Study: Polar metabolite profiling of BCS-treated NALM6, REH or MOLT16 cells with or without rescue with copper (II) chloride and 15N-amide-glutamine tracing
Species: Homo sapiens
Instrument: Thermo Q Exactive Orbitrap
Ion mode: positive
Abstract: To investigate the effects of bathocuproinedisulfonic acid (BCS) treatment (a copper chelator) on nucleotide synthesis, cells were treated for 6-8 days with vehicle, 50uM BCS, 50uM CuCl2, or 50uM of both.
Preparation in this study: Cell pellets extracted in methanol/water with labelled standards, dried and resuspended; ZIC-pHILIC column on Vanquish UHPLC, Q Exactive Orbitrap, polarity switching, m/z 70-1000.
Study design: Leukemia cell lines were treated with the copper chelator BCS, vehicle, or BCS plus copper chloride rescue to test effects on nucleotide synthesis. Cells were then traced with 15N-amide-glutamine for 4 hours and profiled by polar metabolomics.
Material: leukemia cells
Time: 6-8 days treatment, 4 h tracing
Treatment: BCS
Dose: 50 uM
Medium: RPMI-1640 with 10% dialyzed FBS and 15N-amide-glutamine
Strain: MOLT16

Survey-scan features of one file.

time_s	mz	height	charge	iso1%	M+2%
842	130.087	2.5e6	1	7	-
842	171.150	2.2e6	-	-	-
845	155.127	4.6e6	-	-	-
845	137.104	2.3e6	-	-	-
871	74.097	1.2e6	-	-	-
876	175.119	8.7e7	1	7	-
877	171.150	2.3e6	-	-	-
877	197.101	1.6e6	1	6	-
877	158.093	1.1e6	-	-	-
877	130.098	8.8e5	1	6	-
879	185.127	1.9e7	-	-	-
879	176.117	1.2e6	-	-	-
880	184.124	8.9e5	-	-	-
882	171.150	2.4e6	-	-	-
883	146.165	9.0e5	-	-	-
885	118.086	1.1e6	-	-	-
890	171.150	2.4e6	-	-	-
891	74.097	1.2e6	-	-	-
891	118.086	1.1e6	-	-	-
900	74.097	1.1e6	-	-	-
976	175.119	1.2e6	-	-	-
996	171.149	2.2e6	-	-	-
1033	171.149	2.2e6	-	-	-
1047	163.072	1.4e6	1	6	-
1079	165.087	9.9e5	1	5	-
1086	165.087	9.2e5	-	-	-
1095	171.149	2.2e6	-	-	-
1116	171.149	2.1e6	-	-	-
1133	171.149	2.5e6	-	-	-
1139	128.957	2.8e6	-	-	-
1143	623.826	1.2e6	-	-	-
1143	758.814	1.1e6	-	-	-
1143	128.992	8.3e5	-	-	-
1145	402.881	1.4e7	1	6	3
1145	296.917	9.7e6	1	4	3
1145	526.884	5.2e6	-	-	-
1145	380.898	5.0e6	1	6	-
1145	548.866	4.9e6	-	-	-
1145	128.959	3.9e6	-	-	-
1145	130.958	3.2e6	-	-	-
